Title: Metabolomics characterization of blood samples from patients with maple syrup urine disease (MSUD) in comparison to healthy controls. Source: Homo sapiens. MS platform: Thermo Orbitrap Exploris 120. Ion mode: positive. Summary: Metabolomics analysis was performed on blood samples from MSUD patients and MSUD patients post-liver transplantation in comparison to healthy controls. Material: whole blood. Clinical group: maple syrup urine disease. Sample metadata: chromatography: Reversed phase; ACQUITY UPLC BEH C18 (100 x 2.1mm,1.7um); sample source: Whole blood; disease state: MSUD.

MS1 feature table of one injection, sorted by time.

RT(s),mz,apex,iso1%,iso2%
95,464.146,5.4e5,-,-
95,528.490,5.3e5,-,-
95,312.192,4.5e5,-,-
95,245.145,3.8e5,-,-
95,415.219,3.7e5,-,-
95,601.320,3.3e5,-,-
96,100.076,1.5e6,-,-
96,276.181,1.5e6,-,-
96,159.092,1.2e6,-,-
96,420.162,1.2e6,-,-
96,454.238,1.0e6,64,-
96,476.170,7.4e5,-,-
96,487.149,7.1e5,-,-
96,300.202,7.1e5,-,-
96,146.060,6.2e5,-,-
96,380.617,5.8e5,-,-
96,286.176,5.7e5,-,-
96,387.224,5.0e5,-,-
96,267.134,5.0e5,-,-
96,561.608,4.8e5,-,-
96,229.658,4.7e5,-,-
96,82.537,4.4e5,-,-
96,265.191,4.0e5,-,-
96,356.685,3.9e5,-,-
96,263.139,1.2e6,-,-
96,146.118,1.1e6,-,-
96,942.445,6.9e5,141,-
96,318.166,5.6e5,-,-
96,283.175,5.6e5,-,-
96,291.123,5.1e5,-,-
96,448.175,4.9e5,-,-
96,206.094,4.1e5,-,-
96,227.175,8.6e5,-,-
96,398.148,6.5e5,-,-
96,845.967,6.2e5,-,-
96,456.235,6.1e5,-,-
96,392.650,5.5e5,-,-
96,775.608,4.9e5,-,-
96,855.572,4.6e5,-,-
96,100.011,4.4e5,-,-
96,579.966,3.4e5,-,-
96,786.254,3.4e5,-,-
96,846.267,2.9e5,-,-
96,99.531,2.8e5,-,-
96,933.175,2.7e5,-,-
96,441.144,2.5e5,-,-
96,86.594,2.5e5,-,-
96,412.146,1.5e6,30,-
96,952.188,1.5e6,67,-
96,545.554,1.4e6,-,-
96,612.839,1.3e6,-,-
96,574.311,1.3e6,-,-
96,399.156,1.2e6,36,-
96,414.152,1.1e6,48,-
96,545.304,1.1e6,79,-
96,748.415,9.5e5,-,-
96,715.311,9.4e5,-,-
96,421.151,9.4e5,-,-
96,769.244,9.1e5,-,-
96,769.062,8.8e5,-,-
96,441.167,8.6e5,38,-
96,449.165,7.2e5,-,-
96,574.060,6.9e5,90,-
96,705.057,6.9e5,108,-
96,86.614,6.6e5,-,-
96,774.333,6.4e5,56,-
96,778.153,6.1e5,-,-
96,395.623,6.0e5,-,-
96,748.292,5.9e5,-,-
96,775.790,5.7e5,-,-
96,377.734,5.7e5,-,-
96,377.143,5.5e5,-,-
96,383.143,5.5e5,-,-
96,420.663,5.3e5,-,-
96,391.141,5.3e5,-,-
96,927.041,5.1e5,-,-
96,855.970,5.0e5,-,-
96,86.604,4.8e5,-,-
96,707.339,4.7e5,-,-
96,318.192,4.6e5,-,-
96,727.071,4.5e5,-,-
96,419.154,4.4e5,-,-
96,950.632,4.3e5,-,-
96,852.966,4.2e5,-,-
96,713.143,4.1e5,104,-
96,709.808,4.0e5,-,-
96,86.644,3.8e5,-,-
96,658.361,3.6e5,-,-
96,440.159,3.5e5,-,-
96,95.264,3.4e5,-,-
96,631.088,3.3e5,-,-
96,765.748,3.2e5,-,-
96,427.151,3.0e5,-,-
96,95.253,2.5e5,-,-
97,660.211,1.6e6,-,-
97,404.650,1.4e6,-,-
97,780.157,1.3e6,-,-
97,560.970,1.2e6,79,-
97,705.140,1.0e6,-,-
97,772.537,9.8e5,70,-
97,779.155,9.4e5,-,-
97,769.152,9.3e5,-,-
97,775.518,9.1e5,-,-
97,612.911,8.9e5,-,-
97,845.866,8.5e5,-,-
97,79.415,8.3e5,-,-
97,856.970,8.2e5,-,-
97,769.334,8.2e5,-,-
97,650.976,8.1e5,-,-
97,612.624,7.9e5,-,-
97,846.068,7.2e5,61,-
97,385.159,7.0e5,-,-
97,79.405,7.0e5,-,-
97,86.624,7.0e5,-,-
97,331.715,6.9e5,-,-
97,79.424,6.6e5,-,-
97,855.670,6.6e5,-,-
97,437.702,6.6e5,-,-
97,855.870,6.3e5,-,-
97,79.396,6.0e5,-,-
97,86.634,5.8e5,-,-
97,713.393,5.7e5,-,-
97,73.314,5.7e5,-,-
97,591.644,5.6e5,100,-
97,704.973,5.6e5,173,-
97,709.723,5.2e5,-,-
97,631.340,5.2e5,-,-
97,748.665,5.2e5,-,-
97,711.141,5.2e5,-,-
97,384.151,5.2e5,-,-
97,777.883,5.1e5,-,-
97,631.590,4.9e5,-,-
97,756.385,4.8e5,-,-
97,777.973,4.8e5,-,-
97,952.079,4.7e5,-,-
97,79.433,4.7e5,-,-
97,713.227,4.6e5,-,-
97,926.642,4.6e5,-,-
97,777.790,4.5e5,-,-
97,73.323,4.4e5,-,-
97,545.010,4.3e5,-,-
97,748.542,4.3e5,-,-
97,73.306,4.3e5,-,-
97,73.297,4.3e5,-,-
97,756.217,4.2e5,-,-
97,774.516,4.1e5,-,-
97,775.428,3.8e5,-,-
97,947.742,3.8e5,-,-
97,710.975,3.5e5,-,-
97,656.208,3.5e5,-,-
97,95.275,3.4e5,-,-
97,704.890,3.3e5,-,-
97,778.338,3.2e5,-,-
97,853.171,3.2e5,-,-
97,280.631,3.2e5,-,-
97,927.243,3.0e5,-,-
97,793.976,1.3e6,-,-
97,617.760,1.0e6,68,-
97,635.343,9.1e5,49,-
97,618.330,8.6e5,70,-
97,772.370,8.4e5,122,-
97,635.511,7.7e5,58,-
97,794.263,7.0e5,-,-
97,687.727,6.2e5,-,-
97,794.406,5.8e5,-,-
97,612.695,5.8e5,-,-
97,865.829,5.6e5,-,-
97,933.120,5.1e5,-,-
97,793.832,4.8e5,80,-
97,681.369,3.4e5,-,-
97,544.867,3.4e5,-,-
97,866.230,3.3e5,-,-
97,950.743,2.6e5,-,-
97,561.961,2.4e5,-,-
97,651.207,2.4e5,-,-
97,694.855,1.5e6,47,-
97,694.729,1.2e6,85,-
97,617.872,1.2e6,-,-
97,794.119,1.0e6,-,-
97,785.975,6.3e5,-,-
97,617.649,6.3e5,110,-
97,687.978,6.3e5,-,-
97,611.647,5.6e5,-,-
97,794.547,4.5e5,-,-
97,611.424,4.4e5,-,-
97,785.830,4.4e5,-,-
97,762.412,4.0e5,-,-
97,785.687,3.9e5,-,-
97,611.536,3.7e5,-,-
97,766.392,3.3e5,-,-
97,635.177,3.0e5,-,-
97,687.852,1.0e6,-,-
97,687.602,4.9e5,99,-
97,642.009,3.2e5,-,-
98,753.817,3.4e5,-,-
98,721.384,2.3e5,-,-
98,286.641,5.8e5,-,-
98,658.160,3.8e5,-,-
98,753.959,3.6e5,-,-
99,433.169,1.1e6,33,-
